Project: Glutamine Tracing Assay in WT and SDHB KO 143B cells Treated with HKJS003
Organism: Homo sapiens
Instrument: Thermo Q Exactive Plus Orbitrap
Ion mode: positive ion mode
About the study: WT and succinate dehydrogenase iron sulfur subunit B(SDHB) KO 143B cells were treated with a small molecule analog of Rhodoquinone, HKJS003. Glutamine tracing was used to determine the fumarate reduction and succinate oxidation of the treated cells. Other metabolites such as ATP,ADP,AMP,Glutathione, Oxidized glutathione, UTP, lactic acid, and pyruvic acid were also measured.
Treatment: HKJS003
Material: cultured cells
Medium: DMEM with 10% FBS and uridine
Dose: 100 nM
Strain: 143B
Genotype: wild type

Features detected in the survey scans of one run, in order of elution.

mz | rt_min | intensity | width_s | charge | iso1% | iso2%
242.111 | 4.60 | 5.6e4 | 22 | - | - | -
217.119 | 4.60 | 5.3e4 | 11 | - | - | -
405.200 | 4.60 | 5.0e4 | 55 | - | - | -
244.191 | 4.60 | 4.4e4 | 10 | - | - | -
113.060 | 4.60 | 4.3e4 | 14 | - | - | -
185.165 | 4.60 | 4.0e4 | 16 | - | - | -
188.111 | 4.60 | 3.9e4 | 110 | - | - | -
258.074 | 4.63 | 5.1e5 | 29 | 1 | 13 | -
280.056 | 4.63 | 1.1e5 | 26 | - | - | -
220.070 | 4.63 | 7.2e4 | 16 | - | - | -
98.061 | 4.63 | 4.9e4 | 132 | - | - | -
373.247 | 4.63 | 4.9e4 | 37 | - | - | -
276.127 | 4.63 | 3.4e4 | 10 | - | - | -
220.097 | 4.65 | 1.3e5 | 23 | - | - | -
475.170 | 4.65 | 6.1e4 | 24 | - | - | -
320.077 | 4.65 | 5.9e4 | 23 | - | - | -
152.107 | 4.65 | 4.7e4 | 142 | - | - | -
138.066 | 4.68 | 1.3e5 | 21 | - | - | -
178.053 | 4.68 | 8.2e4 | 16 | - | - | -
98.024 | 4.68 | 7.6e4 | 11 | - | - | -
265.086 | 4.68 | 6.1e4 | 20 | - | - | -
100.051 | 4.68 | 5.3e4 | 149 | - | - | -
546.401 | 4.68 | 4.1e4 | 16 | - | - | -
114.062 | 4.70 | 2.7e5 | 13 | - | - | -
355.159 | 4.70 | 1.5e5 | 10 | - | - | -
180.077 | 4.70 | 9.9e4 | 19 | - | - | -
182.106 | 4.70 | 5.6e4 | 6 | - | - | -
157.076 | 4.70 | 5.4e4 | 9 | - | - | -
247.117 | 4.70 | 3.0e4 | 19 | - | - | -
175.087 | 4.72 | 2.8e5 | 14 | - | - | -
333.177 | 4.72 | 2.0e5 | 11 | - | - | -
114.061 | 4.72 | 1.6e5 | 14 | - | - | -
154.086 | 4.72 | 1.2e5 | 13 | - | - | -
114.073 | 4.72 | 1.1e5 | 13 | - | - | -
114.058 | 4.72 | 1.0e5 | 9 | - | - | -
143.082 | 4.72 | 6.5e4 | 194 | - | - | -
468.390 | 4.72 | 6.2e4 | 19 | - | - | -
164.107 | 4.72 | 6.1e4 | 107 | - | - | -
424.051 | 4.72 | 5.7e4 | 22 | - | - | -
143.118 | 4.72 | 5.2e4 | 33 | - | - | -
177.114 | 4.72 | 4.2e4 | 20 | - | - | -
131.165 | 4.72 | 4.0e4 | 19 | - | - | -
144.982 | 4.75 | 4.0e5 | 236 | - | - | -
152.022 | 4.75 | 1.9e5 | 10 | - | - | -
220.133 | 4.75 | 1.5e5 | 9 | - | - | -
366.152 | 4.75 | 1.4e5 | 9 | - | - | -
199.015 | 4.75 | 9.9e4 | 17 | - | - | -
139.988 | 4.75 | 7.1e4 | 17 | - | - | -
129.066 | 4.75 | 6.9e4 | 39 | - | - | -
96.056 | 4.75 | 5.2e4 | 14 | - | - | -
245.150 | 4.75 | 3.7e4 | 51 | - | - | -
96.064 | 4.75 | 3.1e4 | 10 | - | - | -
148.097 | 4.77 | 7.1e4 | 30 | - | - | -
150.092 | 4.77 | 6.3e4 | 23 | - | - | -
101.116 | 4.77 | 5.2e4 | 130 | - | - | -
84.045 | 4.77 | 4.6e4 | 21 | - | - | -
97.065 | 4.77 | 4.4e4 | 7 | - | - | -
171.076 | 4.79 | 4.8e5 | 19 | - | - | -
166.077 | 4.79 | 3.8e5 | 9 | - | - | -
75.100 | 4.79 | 3.5e5 | 206 | - | - | -
275.075 | 4.79 | 3.4e5 | 16 | - | - | -
215.139 | 4.79 | 2.8e5 | 20 | - | - | -
291.049 | 4.79 | 1.6e5 | 11 | - | - | -
221.149 | 4.79 | 1.0e5 | 17 | - | - | -
169.133 | 4.79 | 8.7e4 | 21 | - | - | -
163.133 | 4.79 | 5.1e4 | 78 | - | - | -
237.087 | 4.82 | 3.7e5 | 14 | - | - | -
146.081 | 4.82 | 2.4e5 | 24 | - | - | -
325.154 | 4.82 | 2.1e5 | 11 | - | - | -
226.082 | 4.82 | 1.4e5 | 16 | - | - | -
166.068 | 4.82 | 1.2e5 | 16 | - | - | -
105.045 | 4.82 | 1.1e5 | 36 | - | - | -
131.086 | 4.82 | 9.9e4 | 211 | - | - | -
114.056 | 4.82 | 7.8e4 | 17 | - | - | -
155.118 | 4.82 | 7.6e4 | 43 | - | - | -
658.511 | 4.82 | 7.4e4 | 10 | - | - | -
261.121 | 4.82 | 7.1e4 | 33 | - | - | -
160.043 | 4.82 | 6.5e4 | 37 | - | - | -
112.076 | 4.82 | 6.5e4 | 151 | - | - | -
370.154 | 4.82 | 5.9e4 | 19 | - | - | -
326.146 | 4.82 | 5.6e4 | 11 | - | - | -
166.072 | 4.84 | 2.7e5 | 11 | - | - | -
119.073 | 4.84 | 1.9e5 | 7 | - | - | -
276.126 | 4.84 | 1.1e5 | 10 | - | - | -
120.102 | 4.84 | 9.7e4 | 14 | - | - | -
77.039 | 4.84 | 9.5e4 | 7 | - | - | -
171.117 | 4.84 | 8.2e4 | 10 | - | - | -
252.048 | 4.84 | 7.1e4 | 23 | - | - | -
100.051 | 4.84 | 5.9e4 | 56 | - | - | -
72.081 | 4.87 | 3.2e5 | 27 | - | - | -
166.100 | 4.87 | 2.1e5 | 17 | - | - | -
120.091 | 4.87 | 1.5e5 | 7 | - | - | -
318.300 | 4.87 | 1.5e5 | 16 | - | - | -
120.093 | 4.87 | 1.3e5 | 13 | - | - | -
146.118 | 4.87 | 1.1e5 | 24 | - | - | -
270.109 | 4.87 | 1.0e5 | 17 | - | - | -
214.099 | 4.87 | 9.3e4 | 19 | - | - | -
320.097 | 4.87 | 9.0e4 | 13 | - | - | -
217.118 | 4.87 | 9.0e4 | 16 | - | - | -
106.065 | 4.87 | 6.9e4 | 16 | - | - | -
128.082 | 4.87 | 6.3e4 | 26 | - | - | -
196.133 | 4.87 | 5.8e4 | 19 | - | - | -
236.051 | 4.87 | 5.5e4 | 10 | - | - | -
178.087 | 4.89 | 2.7e5 | 17 | - | - | -
267.059 | 4.89 | 2.4e5 | 13 | - | - | -
454.120 | 4.89 | 2.3e5 | 17 | - | - | -
89.055 | 4.89 | 2.2e5 | 14 | - | - | -
161.107 | 4.89 | 1.7e5 | 13 | - | - | -
196.111 | 4.89 | 1.7e5 | 16 | - | - | -
244.064 | 4.89 | 1.7e5 | 19 | - | - | -
194.085 | 4.89 | 1.6e5 | 21 | - | - | -
387.085 | 4.89 | 1.6e5 | 13 | - | - | -
105.070 | 4.89 | 1.3e5 | 17 | - | - | -
193.095 | 4.89 | 1.2e5 | 14 | - | - | -
93.070 | 4.89 | 1.1e5 | 16 | - | - | -
404.218 | 4.89 | 1.1e5 | 14 | - | - | -
189.123 | 4.89 | 9.6e4 | 16 | - | - | -
732.552 | 4.89 | 9.5e4 | 17 | - | - | -
113.035 | 4.89 | 9.2e4 | 17 | - | - | -
213.094 | 4.89 | 8.8e4 | 17 | - | - | -
238.074 | 4.89 | 7.8e4 | 17 | - | - | -
345.087 | 4.89 | 7.8e4 | 11 | - | - | -
187.108 | 4.89 | 7.7e4 | 19 | - | - | -
237.196 | 4.89 | 6.0e4 | 16 | - | - | -
286.238 | 4.89 | 5.7e4 | 19 | - | - | -
760.585 | 4.91 | 3.0e5 | 19 | 1 | 48 | 18
158.097 | 4.91 | 2.6e5 | 105 | - | - | -
172.076 | 4.91 | 1.6e5 | 11 | - | - | -
746.605 | 4.91 | 1.4e5 | 19 | 1 | 54 | -
304.059 | 4.91 | 1.3e5 | 14 | - | - | -
787.603 | 4.91 | 1.1e5 | 17 | 1 | 56 | -
92.058 | 4.91 | 1.0e5 | 11 | - | - | -
552.164 | 4.91 | 7.7e4 | 7 | - | - | -
346.161 | 4.91 | 6.9e4 | 10 | - | - | -
251.981 | 4.91 | 5.5e4 | 20 | - | - | -
188.068 | 4.94 | 4.3e5 | 14 | - | - | -
148.076 | 4.94 | 2.7e5 | 16 | - | - | -
190.108 | 4.94 | 2.2e5 | 20 | - | - | -
102.047 | 4.94 | 1.9e5 | 11 | - | - | -
298.115 | 4.94 | 1.6e5 | 16 | - | - | -
449.010 | 4.94 | 1.3e5 | 10 | - | - | -
409.067 | 4.94 | 1.1e5 | 9 | - | - | -
132.081 | 4.94 | 1.1e5 | 14 | - | - | -
316.285 | 4.94 | 1.0e5 | 16 | - | - | -
160.079 | 4.94 | 6.1e4 | 19 | - | - | -
100.113 | 4.96 | 4.9e5 | 207 | - | - | -
241.155 | 4.96 | 4.9e5 | 20 | 1 | 18 | -
166.103 | 4.96 | 2.1e5 | 14 | - | - | -
127.087 | 4.96 | 1.2e5 | 17 | - | - | -
227.139 | 4.96 | 1.1e5 | 54 | - | - | -
226.024 | 4.96 | 1.1e5 | 21 | - | - | -
478.147 | 4.96 | 1.0e5 | 10 | - | - | -
328.139 | 4.96 | 9.5e4 | 19 | - | - | -
214.065 | 4.96 | 8.8e4 | 26 | - | - | -
400.244 | 4.96 | 8.4e4 | 20 | - | - | -
101.071 | 4.96 | 7.9e4 | 98 | - | - | -
170.097 | 4.96 | 7.0e4 | 36 | - | - | -
186.124 | 4.96 | 6.5e4 | 30 | - | - | -
145.097 | 4.96 | 6.2e4 | 43 | - | - | -
518.214 | 4.98 | 9.2e4 | 14 | - | - | -
475.321 | 4.98 | 7.8e4 | 39 | - | - | -
337.144 | 4.98 | 7.4e4 | 44 | - | - | -
476.102 | 4.98 | 6.9e4 | 17 | - | - | -
357.250 | 4.98 | 6.5e4 | 10 | - | - | -
209.069 | 4.98 | 6.2e4 | 11 | - | - | -
97.040 | 4.98 | 4.6e4 | 27 | - | - | -
209.154 | 4.98 | 3.9e4 | 37 | - | - | -
294.155 | 5.01 | 3.4e5 | 17 | - | - | -
229.155 | 5.01 | 2.9e5 | 17 | - | - | -
105.045 | 5.01 | 1.1e5 | 19 | - | - | -
276.144 | 5.01 | 9.8e4 | 19 | - | - | -
551.632 | 5.01 | 5.6e4 | 30 | - | - | -
377.326 | 5.01 | 4.1e4 | 27 | - | - | -
445.165 | 5.01 | 4.1e4 | 16 | - | - | -
251.185 | 5.01 | 3.9e4 | 16 | - | - | -
129.102 | 5.03 | 5.2e5 | 7 | 1 | 7 | -
255.145 | 5.03 | 1.3e5 | 17 | - | - | -
397.111 | 5.03 | 1.1e5 | 20 | - | - | -
316.137 | 5.03 | 9.9e4 | 30 | - | - | -
144.066 | 5.03 | 8.0e4 | 26 | - | - | -
421.138 | 5.03 | 6.6e4 | 13 | - | - | -
428.276 | 5.03 | 6.2e4 | 40 | - | - | -
151.035 | 5.03 | 5.6e4 | 20 | - | - | -
170.129 | 5.03 | 3.7e4 | 19 | - | - | -
261.121 | 5.06 | 8.0e4 | 42 | - | - | -
483.408 | 5.06 | 2.5e4 | 10 | - | - | -
123.041 | 5.08 | 4.8e5 | 110 | - | - | -
122.072 | 5.08 | 1.4e5 | 136 | - | - | -
167.154 | 5.08 | 6.6e4 | 9 | - | - | -
283.175 | 5.08 | 3.7e4 | 22 | - | - | -
186.149 | 5.08 | 3.5e4 | 22 | - | - | -
163.076 | 5.08 | 3.3e4 | 16 | - | - | -
250.043 | 5.10 | 1.0e5 | 9 | - | - | -
189.073 | 5.10 | 7.4e4 | 16 | - | - | -
87.092 | 5.10 | 6.7e4 | 197 | - | - | -
183.088 | 5.10 | 6.6e4 | 16 | - | - | -
405.200 | 5.10 | 5.3e4 | 13 | - | - | -
560.471 | 5.10 | 5.3e4 | 39 | - | - | -
130.154 | 5.10 | 5.1e4 | 10 | - | - | -
289.041 | 5.10 | 4.9e4 | 9 | - | - | -
